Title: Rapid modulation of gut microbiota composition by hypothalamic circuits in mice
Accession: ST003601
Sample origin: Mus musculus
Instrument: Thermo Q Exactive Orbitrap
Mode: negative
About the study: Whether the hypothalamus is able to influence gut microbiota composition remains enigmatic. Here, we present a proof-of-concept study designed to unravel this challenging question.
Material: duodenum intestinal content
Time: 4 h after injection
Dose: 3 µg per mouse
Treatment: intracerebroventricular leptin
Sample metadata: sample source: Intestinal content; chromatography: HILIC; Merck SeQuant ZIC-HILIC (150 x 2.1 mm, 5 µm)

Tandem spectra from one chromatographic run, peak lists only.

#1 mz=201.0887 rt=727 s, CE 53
#m/e, height
125.2316, 1000
53.8728, 940
71.5060, 927
68.2522, 821
74.3783, 791
84.8012, 774
54.8647, 744

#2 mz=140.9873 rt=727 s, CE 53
#m/e, height
79.5353, 1000
57.5225, 988
130.3671, 950
123.7363, 935
88.0203, 907
81.4288, 882
50.9483, 841
56.0283, 835
52.2991, 806
58.8407, 771

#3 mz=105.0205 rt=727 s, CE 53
#m/e, height
59.0139, 1000
105.0207, 417
50.9593, 300
69.0409, 277

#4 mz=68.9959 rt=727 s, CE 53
#m/e, height
56.8889, 1000

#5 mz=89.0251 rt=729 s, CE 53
#m/e, height
89.0251, 1000
71.0140, 45
60.8937, 23
82.9723, 20

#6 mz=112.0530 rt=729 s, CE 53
#m/e, height
112.0531, 1000
91.9919, 44
71.3513, 28
65.5030, 28
57.5569, 23

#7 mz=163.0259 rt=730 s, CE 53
#m/e, height
91.9889, 1000
79.3409, 304
119.4683, 301
70.5368, 288
89.1763, 283
88.0358, 276
123.0785, 276
88.1462, 268
99.8488, 262
50.2328, 236
50.4967, 216

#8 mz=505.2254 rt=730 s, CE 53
#m/e, height
91.0185, 1000
70.1563, 868

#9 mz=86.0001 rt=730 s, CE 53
#m/e, height
86.0005, 1000
62.8184, 214
51.4994, 206
77.7679, 191

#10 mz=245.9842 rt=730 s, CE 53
#m/e, height
61.9884, 1000
153.0550, 90
165.0403, 83
115.9030, 73

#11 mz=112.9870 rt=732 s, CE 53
#m/e, height
68.9958, 1000
112.9870, 27

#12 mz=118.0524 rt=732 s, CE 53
#m/e, height
74.0249, 1000
72.0092, 485
118.0526, 364
75.9664, 61

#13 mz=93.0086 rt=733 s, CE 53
#m/e, height
93.0104, 1000
53.8594, 469

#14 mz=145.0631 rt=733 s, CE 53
#m/e, height
145.0633, 1000
101.0730, 441
81.0190, 252
54.9105, 210

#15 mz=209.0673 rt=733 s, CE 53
#m/e, height
138.7390, 1000
161.7468, 949
76.3510, 844
142.5807, 821
115.7511, 817
203.4714, 815
71.4045, 806
98.7619, 804
91.9898, 792
162.3524, 788
67.7917, 685

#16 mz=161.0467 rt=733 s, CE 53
#m/e, height
62.6607, 1000
154.0270, 976
140.0697, 920
73.0294, 916
54.4671, 819
54.2045, 747

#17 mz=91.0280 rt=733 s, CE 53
#m/e, height
67.5917, 1000
53.6108, 970
57.9412, 868
76.2416, 811
60.1673, 770

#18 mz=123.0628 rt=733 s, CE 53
#m/e, height
80.2514, 1000
77.0288, 912
71.9243, 847
56.5438, 803

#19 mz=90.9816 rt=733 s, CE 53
#m/e, height
77.8122, 1000
82.4109, 964
76.5030, 891

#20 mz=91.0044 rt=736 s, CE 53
#m/e, height
69.0338, 1000
62.0362, 989
57.9567, 935

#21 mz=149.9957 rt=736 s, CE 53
#m/e, height
91.9932, 1000
149.9960, 518
101.1172, 444
58.0784, 307
56.9447, 306

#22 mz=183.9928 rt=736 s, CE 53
#m/e, height
68.9958, 1000
69.9993, 476
113.9901, 340
133.4067, 141
73.2631, 133
98.7069, 125
159.4525, 124
121.7666, 115
59.8516, 99

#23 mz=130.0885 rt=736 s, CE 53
#m/e, height
61.9883, 1000
130.0886, 132
88.0412, 126

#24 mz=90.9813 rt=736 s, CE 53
#m/e, height
74.5443, 1000
70.2885, 850
56.3763, 847
67.7668, 840
50.8360, 779
65.2568, 768
64.7309, 766

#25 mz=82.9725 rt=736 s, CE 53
#m/e, height
66.9593, 1000
70.8988, 970

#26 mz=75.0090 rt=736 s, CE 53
#m/e, height
75.0091, 1000
59.9477, 169
72.0287, 131

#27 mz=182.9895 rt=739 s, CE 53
#m/e, height
68.9959, 1000
112.9871, 245

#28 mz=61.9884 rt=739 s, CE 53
#m/e, height
61.9883, 1000

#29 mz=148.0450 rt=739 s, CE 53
#m/e, height
143.7821, 1000
58.2591, 854
104.0111, 810
123.9562, 761
91.9898, 760
75.3608, 665

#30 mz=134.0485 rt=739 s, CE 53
#m/e, height
134.0491, 1000
107.0375, 491
91.9932, 315
92.0263, 251
53.9527, 178

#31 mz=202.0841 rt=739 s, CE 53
#m/e, height
88.0410, 1000
91.9927, 359
113.0367, 332
79.1143, 290

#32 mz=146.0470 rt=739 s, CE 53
#m/e, height
91.9919, 1000
102.0572, 477
90.8875, 357
61.9884, 342
98.0265, 308

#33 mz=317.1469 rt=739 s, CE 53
#m/e, height
88.0409, 1000
165.0848, 698
147.0184, 663
201.0116, 655

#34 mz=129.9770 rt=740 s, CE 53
#m/e, height
61.9884, 1000
88.0414, 165
128.0378, 94

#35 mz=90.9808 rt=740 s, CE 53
#m/e, height
56.4747, 1000
60.4259, 983
50.6885, 896

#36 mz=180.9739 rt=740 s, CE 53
#m/e, height
91.9924, 1000
74.4986, 719
172.6486, 717
51.4375, 692
63.0940, 688
52.1469, 684
93.0921, 684
53.8450, 669
54.8191, 663
67.6606, 654
69.8700, 643
83.6577, 634
85.3507, 629

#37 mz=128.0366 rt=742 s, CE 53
#m/e, height
128.0366, 1000
120.9600, 105
75.0927, 101
70.0620, 100
65.0324, 99

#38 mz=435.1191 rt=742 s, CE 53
#m/e, height
435.1198, 1000
128.0373, 493
334.5918, 379
89.4839, 365
146.5616, 354
106.5965, 349
92.1859, 343
245.7526, 329
65.6119, 315
68.7744, 308
84.6830, 300
69.8218, 300
75.2832, 299
59.3891, 281
54.1537, 270

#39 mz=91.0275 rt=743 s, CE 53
#m/e, height
55.7698, 1000
51.4218, 914
57.3814, 910
69.8435, 881
68.6794, 831
70.8809, 801

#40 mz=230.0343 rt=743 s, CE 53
#m/e, height
80.9656, 1000
68.9958, 967
69.9992, 346
112.9873, 117
59.0624, 97
185.1777, 96
59.0137, 94

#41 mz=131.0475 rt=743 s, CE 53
#m/e, height
91.9892, 1000
85.7100, 663
124.6003, 587
52.5680, 574
63.3210, 529

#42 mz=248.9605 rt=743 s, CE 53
#m/e, height
91.9911, 1000
225.1987, 502
156.8521, 436
200.8105, 429

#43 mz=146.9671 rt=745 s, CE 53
#m/e, height
61.9884, 1000

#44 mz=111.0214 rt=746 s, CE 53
#m/e, height
78.9594, 1000
111.0210, 210
91.9923, 55
85.4075, 43
63.3672, 36
62.5867, 35

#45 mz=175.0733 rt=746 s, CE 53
#m/e, height
88.0409, 1000
145.0633, 466
124.9666, 140
170.2448, 123
62.5605, 112

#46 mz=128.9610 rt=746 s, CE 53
#m/e, height
84.9436, 1000
91.9924, 456
85.0709, 186
56.9945, 166

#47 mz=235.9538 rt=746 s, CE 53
#m/e, height
61.9883, 1000
83.8114, 92
122.7090, 91
120.1360, 85
78.2487, 83
61.5445, 79
77.9175, 77
57.1811, 77
65.4267, 75

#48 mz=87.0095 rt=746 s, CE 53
#m/e, height
66.4330, 1000
84.5982, 967
52.5568, 951

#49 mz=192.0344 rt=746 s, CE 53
#m/e, height
185.1610, 1000
89.2084, 995
155.3540, 923
63.3279, 889
73.2753, 886
125.2716, 837

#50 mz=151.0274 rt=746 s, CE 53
#m/e, height
91.9920, 1000
72.0557, 661
78.0693, 589
56.9509, 561

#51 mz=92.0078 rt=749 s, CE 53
#m/e, height
69.9160, 1000
75.5057, 981
58.6779, 908
63.4925, 891
